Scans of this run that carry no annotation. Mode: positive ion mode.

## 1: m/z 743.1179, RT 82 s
105.069, 35.7%; 122.097, 22.7%; 129.065, 6.8%; 459.186, 8.5%; 510.124, 6.9%; 528.436, 7.8%; 572.992, 7.0%; 622.032, 100.0%; 623.039, 12.7%; 640.706, 10.7%

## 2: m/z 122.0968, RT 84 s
77.039, 53.7%; 79.055, 49.4%; 81.038, 7.5%; 82.039, 6.9%; 95.048, 14.6%; 103.055, 100.0%; 104.975, 6.9%; 105.070, 92.6%; 106.074, 29.7%; 118.066, 7.6%

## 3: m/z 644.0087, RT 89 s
194.132, 13.2%; 289.003, 12.7%; 318.015, 12.7%; 318.930, 12.5%; 343.163, 15.7%; 354.013, 13.0%; 453.998, 13.0%; 500.661, 14.1%; 622.047, 13.9%; 644.012, 100.0%

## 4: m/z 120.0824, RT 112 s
75.022, 8.6%; 77.037, 27.2%; 78.984, 11.2%; 79.053, 9.2%; 91.052, 18.9%; 96.992, 9.7%; 103.054, 100.0%; 105.043, 21.5%; 105.068, 26.8%; 118.087, 43.1%

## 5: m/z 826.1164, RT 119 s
188.073, 45.6%; 189.076, 6.5%; 205.099, 10.0%; 249.062, 3.9%; 341.030, 4.3%; 452.020, 3.8%; 622.026, 100.0%; 623.030, 15.8%; 664.534, 5.3%; 756.364, 4.0%

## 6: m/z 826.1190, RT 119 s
118.066, 4.3%; 146.059, 4.7%; 188.071, 33.0%; 189.073, 6.4%; 205.100, 23.4%; 298.130, 2.9%; 331.686, 2.5%; 622.031, 100.0%; 623.035, 15.6%; 624.028, 2.9%

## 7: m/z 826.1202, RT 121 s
146.060, 3.3%; 188.071, 28.2%; 189.073, 4.4%; 205.097, 8.6%; 206.096, 3.1%; 622.029, 100.0%; 623.036, 11.3%

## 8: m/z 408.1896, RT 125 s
84.079, 9.7%; 86.062, 10.0%; 110.071, 10.3%; 111.095, 7.8%; 129.103, 15.4%; 146.060, 37.1%; 174.063, 11.0%; 188.072, 100.0%; 189.076, 19.9%; 364.156, 8.8%

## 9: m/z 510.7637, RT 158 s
84.080, 20.3%; 120.083, 11.2%; 129.102, 22.7%; 146.060, 17.4%; 183.149, 18.8%; 188.071, 100.0%; 205.101, 37.8%; 211.144, 11.0%; 229.156, 9.8%; 247.129, 12.9%

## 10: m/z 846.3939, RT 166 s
183.150, 64.5%; 211.147, 55.4%; 318.182, 22.4%; 415.238, 100.0%; 416.238, 41.8%; 422.206, 63.2%; 423.214, 24.0%; 599.278, 22.2%; 669.320, 18.7%; 743.860, 18.2%

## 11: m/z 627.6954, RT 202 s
80.951, 15.1%; 136.075, 19.6%; 250.167, 15.6%; 294.932, 13.2%; 358.202, 15.1%; 448.788, 13.7%; 482.914, 17.2%; 504.300, 14.2%; 624.033, 100.0%; 625.033, 26.9%

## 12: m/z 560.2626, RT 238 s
211.139, 1.2%; 231.061, 1.2%; 244.032, 1.4%; 337.254, 3.2%; 504.244, 2.0%; 514.172, 1.6%; 554.248, 1.4%; 556.245, 1.3%; 557.252, 2.2%; 560.264, 100.0%

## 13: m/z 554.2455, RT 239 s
117.998, 2.2%; 136.075, 2.0%; 395.267, 2.0%; 500.219, 3.5%; 518.230, 5.7%; 519.234, 2.0%; 536.233, 15.7%; 537.232, 5.2%; 538.246, 2.4%; 554.245, 100.0%

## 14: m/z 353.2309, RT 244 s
132.081, 8.6%; 160.991, 10.7%; 203.110, 9.0%; 259.029, 10.2%; 271.945, 10.5%; 281.201, 8.8%; 299.196, 10.0%; 300.897, 9.0%; 351.064, 8.8%; 353.229, 100.0%

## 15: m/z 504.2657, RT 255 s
136.933, 6.6%; 208.994, 6.7%; 225.113, 8.8%; 257.088, 7.8%; 359.892, 5.6%; 409.169, 6.1%; 413.234, 6.2%; 474.745, 5.9%; 486.256, 18.3%; 504.264, 100.0%

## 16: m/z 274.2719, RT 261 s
88.075, 11.4%; 106.089, 7.2%; 136.054, 7.6%; 155.971, 7.7%; 156.894, 8.5%; 186.921, 7.4%; 196.982, 8.2%; 202.093, 10.9%; 256.267, 14.6%; 274.274, 100.0%

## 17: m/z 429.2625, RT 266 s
114.939, 13.7%; 133.068, 11.2%; 178.018, 7.8%; 236.862, 9.9%; 237.019, 12.2%; 310.915, 7.8%; 342.901, 8.6%; 353.258, 9.3%; 353.823, 8.9%; 429.266, 100.0%

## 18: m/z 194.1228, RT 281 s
77.037, 6.3%; 107.051, 62.2%; 121.075, 7.5%; 135.043, 100.0%; 137.022, 5.6%; 137.099, 5.7%; 140.952, 13.1%; 149.070, 7.2%; 176.896, 6.0%; 194.119, 25.5%

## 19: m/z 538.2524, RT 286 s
169.011, 10.3%; 251.052, 8.9%; 314.968, 8.9%; 320.866, 9.4%; 341.798, 11.1%; 390.016, 8.5%; 502.223, 11.6%; 520.249, 25.1%; 521.255, 10.7%; 538.251, 100.0%

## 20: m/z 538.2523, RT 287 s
184.078, 13.5%; 204.059, 10.6%; 245.054, 9.6%; 290.906, 9.5%; 399.220, 9.1%; 399.801, 10.0%; 502.241, 13.7%; 502.819, 10.9%; 503.239, 12.4%; 538.253, 100.0%

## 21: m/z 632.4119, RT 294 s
355.264, 100.0%; 356.266, 29.6%; 357.268, 4.2%; 373.274, 20.4%; 374.274, 6.5%; 431.276, 18.7%; 432.281, 5.1%; 447.243, 16.1%; 465.252, 24.0%; 483.262, 4.4%

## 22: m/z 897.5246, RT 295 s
80.948, 3.9%; 355.263, 4.2%; 431.277, 12.8%; 453.257, 12.4%; 489.235, 100.0%; 490.244, 23.6%; 491.176, 3.9%; 491.234, 25.1%; 492.233, 4.2%; 862.529, 3.6%

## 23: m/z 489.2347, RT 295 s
80.948, 40.7%; 82.944, 18.1%; 355.263, 14.4%; 431.280, 100.0%; 447.242, 40.0%; 449.235, 18.3%; 453.264, 70.8%; 454.266, 30.5%; 456.746, 25.0%; 465.253, 89.2%

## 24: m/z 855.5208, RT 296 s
432.288, 12.1%; 447.249, 42.0%; 448.250, 11.1%; 453.255, 31.5%; 465.253, 100.0%; 466.262, 27.6%; 607.113, 11.7%; 651.401, 14.0%; 742.359, 10.6%; 855.533, 93.1%

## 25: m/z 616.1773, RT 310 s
163.150, 13.9%; 243.933, 18.9%; 284.935, 17.4%; 290.930, 20.9%; 393.967, 19.4%; 430.791, 19.2%; 540.002, 33.1%; 557.159, 69.9%; 558.165, 23.9%; 616.174, 100.0%

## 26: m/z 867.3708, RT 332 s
158.966, 2.8%; 437.198, 3.2%; 453.168, 100.0%; 454.172, 26.7%; 455.172, 13.4%

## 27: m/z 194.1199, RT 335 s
107.049, 58.2%; 108.053, 6.2%; 118.067, 6.5%; 121.031, 7.0%; 122.095, 7.0%; 135.046, 100.0%; 140.109, 5.7%; 151.076, 10.5%; 168.927, 9.4%; 194.116, 9.0%

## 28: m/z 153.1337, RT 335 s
81.933, 22.8%; 82.945, 22.8%; 93.071, 25.3%; 96.082, 100.0%; 110.071, 24.1%; 115.968, 37.0%; 124.086, 29.6%; 125.106, 19.7%; 148.964, 18.5%

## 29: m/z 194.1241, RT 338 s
86.993, 7.0%; 101.941, 7.8%; 107.048, 36.6%; 108.051, 18.5%; 113.943, 10.6%; 117.038, 7.3%; 135.045, 100.0%; 136.045, 7.3%; 141.076, 8.1%; 194.122, 13.7%

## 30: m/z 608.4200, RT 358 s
135.118, 5.4%; 207.139, 5.2%; 357.280, 100.0%; 358.282, 38.7%; 412.274, 8.4%; 421.278, 6.3%; 431.251, 19.1%; 449.256, 33.9%; 450.260, 13.8%; 467.269, 7.3%

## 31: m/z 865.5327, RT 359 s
80.948, 13.1%; 337.274, 26.7%; 415.283, 12.0%; 437.268, 26.3%; 438.264, 7.8%; 460.285, 9.3%; 473.238, 100.0%; 474.248, 34.2%; 475.235, 43.5%; 478.288, 17.4%

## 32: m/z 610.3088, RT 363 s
86.095, 21.2%; 104.108, 96.8%; 116.076, 11.3%; 200.956, 12.9%; 206.896, 10.8%; 337.291, 12.4%; 339.187, 11.3%; 483.248, 100.0%; 484.254, 34.0%; 542.331, 15.9%

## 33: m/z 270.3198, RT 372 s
75.950, 10.6%; 98.985, 7.8%; 102.127, 13.8%; 147.046, 8.5%; 164.931, 8.9%; 186.223, 93.8%; 187.223, 8.9%; 231.763, 6.2%; 245.084, 11.5%; 270.316, 100.0%

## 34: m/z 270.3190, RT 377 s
81.069, 11.1%; 84.959, 6.0%; 93.058, 6.0%; 137.131, 7.2%; 147.983, 7.6%; 164.939, 7.8%; 186.221, 31.0%; 209.077, 6.0%; 222.141, 7.6%; 270.316, 100.0%

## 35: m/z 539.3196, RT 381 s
90.977, 8.1%; 123.123, 5.5%; 148.937, 4.0%; 200.954, 12.3%; 216.131, 3.8%; 268.849, 4.7%; 283.266, 11.4%; 340.323, 33.3%; 378.299, 4.1%; 539.318, 100.0%

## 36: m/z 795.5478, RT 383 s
90.977, 15.0%; 158.966, 18.6%; 271.892, 11.8%; 308.836, 10.0%; 348.803, 9.2%; 428.776, 9.4%; 457.840, 11.0%; 519.258, 11.2%; 599.784, 9.8%; 795.540, 100.0%

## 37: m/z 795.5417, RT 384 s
90.978, 15.5%; 128.955, 12.5%; 158.973, 14.4%; 190.925, 21.8%; 323.107, 10.6%; 378.903, 14.2%; 392.289, 14.4%; 456.278, 10.4%; 666.864, 10.6%; 795.537, 100.0%

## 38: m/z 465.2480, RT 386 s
95.091, 10.6%; 123.120, 11.2%; 132.101, 9.6%; 135.010, 12.8%; 200.954, 11.7%; 218.083, 10.6%; 311.297, 26.4%; 364.968, 11.5%; 368.346, 29.3%; 465.246, 100.0%

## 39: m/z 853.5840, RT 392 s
174.955, 7.6%; 226.947, 14.2%; 227.966, 9.1%; 310.925, 24.1%; 342.868, 7.6%; 390.870, 7.9%; 560.863, 9.3%; 794.599, 15.2%; 795.609, 16.0%; 853.586, 100.0%

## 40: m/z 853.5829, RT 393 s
200.951, 8.6%; 226.949, 12.4%; 298.057, 7.0%; 310.930, 11.4%; 378.909, 18.7%; 446.899, 9.8%; 582.867, 10.1%; 648.634, 8.9%; 795.605, 7.1%; 853.587, 100.0%

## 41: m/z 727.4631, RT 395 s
184.075, 46.4%; 216.936, 14.0%; 221.025, 9.5%; 254.894, 15.8%; 264.936, 9.5%; 311.936, 13.0%; 319.057, 12.3%; 320.865, 14.5%; 388.848, 25.0%; 727.461, 100.0%

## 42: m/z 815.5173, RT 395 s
184.074, 100.0%; 200.951, 11.9%; 226.955, 13.5%; 336.919, 20.5%; 349.212, 13.2%; 363.998, 8.6%; 404.919, 15.5%; 412.769, 9.7%; 426.832, 8.4%; 676.871, 9.2%

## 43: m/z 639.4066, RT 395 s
140.970, 7.5%; 184.071, 16.2%; 185.078, 7.3%; 200.957, 9.2%; 298.852, 7.8%; 348.293, 7.7%; 368.897, 7.5%; 388.848, 7.3%; 496.738, 7.5%; 639.407, 100.0%

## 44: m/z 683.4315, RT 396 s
218.916, 9.7%; 268.969, 6.9%; 352.788, 8.0%; 391.237, 6.7%; 487.301, 6.3%; 497.893, 6.6%; 552.311, 6.9%; 609.247, 7.4%; 679.485, 8.2%; 683.437, 100.0%

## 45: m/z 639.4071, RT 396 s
90.976, 13.1%; 111.030, 7.0%; 190.952, 5.7%; 200.956, 6.2%; 226.957, 5.8%; 411.205, 5.4%; 415.056, 5.4%; 636.436, 6.6%; 637.133, 6.5%; 639.408, 100.0%

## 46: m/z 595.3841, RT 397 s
118.975, 7.7%; 184.892, 20.5%; 235.203, 7.5%; 252.883, 25.2%; 253.879, 8.8%; 254.876, 8.5%; 320.858, 8.2%; 336.927, 7.9%; 355.232, 8.3%; 595.380, 100.0%

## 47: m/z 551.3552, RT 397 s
82.945, 10.8%; 120.051, 10.0%; 128.951, 15.9%; 280.893, 15.9%; 336.918, 10.8%; 345.231, 11.8%; 376.046, 10.3%; 414.191, 10.5%; 548.459, 10.8%; 551.355, 100.0%

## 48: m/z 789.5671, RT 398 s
174.948, 13.1%; 184.074, 100.0%; 226.952, 13.3%; 310.922, 21.9%; 361.251, 12.7%; 378.914, 11.8%; 404.914, 15.2%; 446.906, 14.4%; 514.890, 25.1%; 789.569, 85.0%

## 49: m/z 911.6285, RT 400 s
226.948, 45.0%; 226.997, 12.9%; 377.263, 12.6%; 406.340, 13.1%; 500.847, 12.9%; 532.705, 14.4%; 570.110, 12.6%; 851.939, 13.1%; 909.651, 14.9%; 911.617, 100.0%

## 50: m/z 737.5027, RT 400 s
160.971, 9.2%; 184.072, 32.8%; 226.953, 31.5%; 260.967, 11.6%; 430.924, 10.9%; 495.069, 9.9%; 534.380, 10.7%; 673.489, 29.8%; 735.441, 10.7%; 737.507, 100.0%

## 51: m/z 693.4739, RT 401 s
91.983, 7.5%; 128.954, 12.7%; 200.954, 6.9%; 226.953, 18.3%; 352.891, 10.9%; 354.033, 7.9%; 647.179, 7.0%; 690.301, 7.0%; 691.461, 8.3%; 693.474, 100.0%

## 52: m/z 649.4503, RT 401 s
106.950, 3.8%; 128.953, 5.3%; 174.955, 10.7%; 249.921, 4.3%; 310.927, 3.7%; 386.860, 3.5%; 422.374, 3.8%; 601.299, 3.8%; 646.156, 3.7%; 649.454, 100.0%

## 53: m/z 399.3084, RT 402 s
82.944, 5.1%; 128.953, 12.0%; 129.027, 5.9%; 184.075, 4.5%; 202.192, 5.7%; 252.265, 4.7%; 268.965, 5.2%; 298.286, 6.9%; 321.054, 5.8%; 399.307, 100.0%

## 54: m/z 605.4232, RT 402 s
128.951, 18.0%; 137.136, 9.5%; 156.989, 9.3%; 173.117, 9.9%; 177.129, 11.4%; 200.952, 72.6%; 336.933, 14.6%; 368.855, 7.7%; 378.912, 8.3%; 605.421, 100.0%

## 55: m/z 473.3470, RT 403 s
111.118, 4.9%; 122.072, 4.2%; 135.008, 4.6%; 171.154, 4.2%; 200.951, 21.4%; 219.087, 4.4%; 244.878, 4.5%; 359.222, 5.1%; 386.152, 3.9%; 473.343, 100.0%

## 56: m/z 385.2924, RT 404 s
125.018, 4.6%; 182.898, 4.7%; 184.889, 4.9%; 185.888, 5.5%; 269.072, 4.5%; 271.202, 5.0%; 315.192, 4.0%; 343.224, 5.0%; 383.320, 5.5%; 385.293, 100.0%

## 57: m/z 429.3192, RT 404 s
90.976, 100.0%; 107.085, 7.9%; 136.029, 13.3%; 158.966, 83.4%; 183.016, 8.4%; 240.947, 7.9%; 247.942, 6.5%; 366.987, 6.5%; 393.274, 7.9%; 429.321, 32.3%

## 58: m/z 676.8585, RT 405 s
107.089, 7.1%; 141.038, 8.5%; 200.952, 100.0%; 226.952, 20.9%; 322.872, 7.9%; 336.929, 21.0%; 404.916, 9.0%; 475.268, 6.0%; 488.719, 6.1%; 656.753, 6.4%

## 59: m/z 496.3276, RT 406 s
82.943, 11.5%; 90.976, 77.5%; 158.966, 91.2%; 219.205, 12.8%; 226.951, 100.0%; 243.772, 11.8%; 293.277, 12.3%; 345.819, 13.1%; 453.277, 18.7%; 496.326, 31.3%

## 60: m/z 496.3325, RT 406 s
89.061, 11.6%; 90.977, 91.7%; 158.963, 82.8%; 224.089, 13.8%; 226.951, 74.1%; 243.848, 11.9%; 320.126, 12.3%; 351.197, 14.5%; 410.032, 14.5%; 496.327, 100.0%

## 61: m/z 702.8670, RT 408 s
90.977, 22.8%; 158.965, 12.6%; 184.075, 7.9%; 200.957, 13.6%; 226.952, 100.0%; 228.211, 5.6%; 320.865, 5.3%; 362.854, 8.8%; 362.927, 14.9%; 430.921, 6.0%

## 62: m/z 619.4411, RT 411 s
351.961, 13.0%; 393.965, 9.1%; 413.977, 14.0%; 415.971, 13.2%; 455.986, 15.4%; 477.989, 33.7%; 540.003, 100.0%; 540.994, 8.3%; 558.018, 26.9%; 619.440, 65.9%

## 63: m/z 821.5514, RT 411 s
184.071, 58.7%; 184.894, 11.3%; 185.083, 10.6%; 200.951, 12.5%; 226.954, 40.7%; 348.181, 10.4%; 640.605, 15.2%; 642.589, 12.3%; 767.573, 11.7%; 821.548, 100.0%

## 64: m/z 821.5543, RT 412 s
90.980, 22.4%; 158.965, 30.3%; 184.077, 49.9%; 218.917, 17.5%; 226.954, 31.5%; 420.892, 20.0%; 446.903, 16.6%; 642.579, 28.4%; 766.578, 38.7%; 821.552, 100.0%

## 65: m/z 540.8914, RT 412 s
158.966, 8.6%; 200.952, 100.0%; 256.263, 31.4%; 257.268, 13.6%; 264.270, 41.0%; 283.264, 21.4%; 284.297, 30.4%; 302.310, 11.6%; 311.295, 35.7%; 312.301, 11.0%

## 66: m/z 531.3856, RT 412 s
90.979, 18.4%; 158.966, 13.0%; 200.952, 9.2%; 226.951, 9.0%; 252.873, 5.3%; 274.832, 5.7%; 283.264, 9.8%; 285.812, 5.6%; 529.384, 6.6%; 531.388, 100.0%

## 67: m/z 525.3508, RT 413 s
101.072, 12.8%; 248.174, 11.2%; 252.881, 31.9%; 282.817, 14.2%; 320.835, 11.9%; 320.864, 24.1%; 463.351, 11.5%; 522.600, 18.3%; 522.771, 12.8%; 525.348, 100.0%

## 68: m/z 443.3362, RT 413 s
90.977, 40.8%; 128.953, 55.8%; 204.895, 39.2%; 225.045, 27.5%; 240.147, 26.7%; 251.052, 27.5%; 261.127, 27.5%; 343.041, 35.0%; 426.261, 38.3%; 441.321, 100.0%

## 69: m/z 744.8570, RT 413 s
128.951, 8.0%; 146.982, 7.7%; 184.075, 23.6%; 200.954, 100.0%; 226.954, 15.8%; 336.927, 55.9%; 355.054, 6.5%; 402.845, 6.9%; 404.915, 19.6%; 741.962, 6.1%

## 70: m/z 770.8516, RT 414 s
90.976, 5.2%; 158.964, 17.1%; 184.079, 8.0%; 200.952, 7.1%; 226.952, 100.0%; 227.962, 5.2%; 294.939, 7.7%; 362.925, 25.0%; 430.926, 5.9%; 437.197, 6.1%

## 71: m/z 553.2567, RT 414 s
80.948, 4.0%; 158.967, 4.4%; 184.896, 4.6%; 216.924, 6.6%; 226.948, 5.2%; 353.265, 4.0%; 419.177, 10.6%; 550.623, 17.9%; 551.632, 7.8%; 553.253, 100.0%

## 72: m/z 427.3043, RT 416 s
90.977, 100.0%; 98.098, 8.5%; 156.013, 7.6%; 158.966, 51.4%; 184.886, 10.1%; 212.974, 7.0%; 226.952, 27.0%; 337.330, 7.5%; 425.288, 21.3%; 427.306, 72.0%

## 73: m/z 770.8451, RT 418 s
90.978, 6.9%; 158.963, 29.7%; 184.080, 7.1%; 226.953, 100.0%; 242.941, 3.9%; 362.928, 19.4%; 430.913, 8.3%; 437.194, 4.5%; 588.916, 4.9%; 767.587, 3.8%

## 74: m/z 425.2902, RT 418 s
109.105, 34.1%; 121.104, 29.5%; 158.968, 30.2%; 171.007, 30.2%; 184.890, 43.4%; 214.154, 46.5%; 301.150, 31.8%; 357.139, 30.2%; 383.120, 38.8%; 425.284, 100.0%

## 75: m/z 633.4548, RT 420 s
90.975, 13.6%; 158.964, 38.4%; 193.084, 5.2%; 216.930, 4.8%; 221.115, 4.7%; 226.952, 100.0%; 227.961, 5.5%; 294.864, 4.8%; 493.386, 4.1%; 633.457, 99.8%

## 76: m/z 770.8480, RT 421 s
158.964, 19.1%; 184.075, 8.0%; 216.922, 5.6%; 226.951, 100.0%; 294.938, 6.0%; 310.933, 4.7%; 362.850, 5.6%; 362.934, 14.1%; 378.933, 5.6%; 430.913, 7.3%

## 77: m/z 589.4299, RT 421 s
200.951, 13.2%; 218.922, 12.1%; 251.917, 10.2%; 252.877, 22.0%; 291.190, 10.4%; 307.158, 9.9%; 320.861, 9.1%; 554.870, 15.3%; 587.560, 9.4%; 589.429, 100.0%

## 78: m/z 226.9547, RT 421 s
90.977, 100.0%; 97.066, 14.0%; 100.962, 9.0%; 114.958, 16.2%; 115.967, 7.0%; 116.974, 20.0%; 120.976, 7.0%; 126.974, 10.6%; 148.093, 7.2%; 171.093, 7.8%

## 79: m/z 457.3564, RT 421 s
90.976, 16.6%; 111.904, 4.9%; 184.891, 9.6%; 227.201, 4.7%; 252.874, 7.7%; 286.866, 6.0%; 408.051, 7.0%; 409.328, 5.2%; 455.326, 6.4%; 457.355, 100.0%

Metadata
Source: Gardnerella vaginalis
Acquired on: maXis
Preparation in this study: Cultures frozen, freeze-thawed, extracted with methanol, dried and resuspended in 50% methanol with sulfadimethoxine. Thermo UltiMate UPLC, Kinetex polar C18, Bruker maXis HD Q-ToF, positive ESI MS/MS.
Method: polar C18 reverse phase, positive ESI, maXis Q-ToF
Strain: Gardnerella vaginalis JCP8108
Time: 72 h anaerobic incubation
Medium: fecal culture medium with bile salts
Extract: methanol
Material: bacterial culture
Study: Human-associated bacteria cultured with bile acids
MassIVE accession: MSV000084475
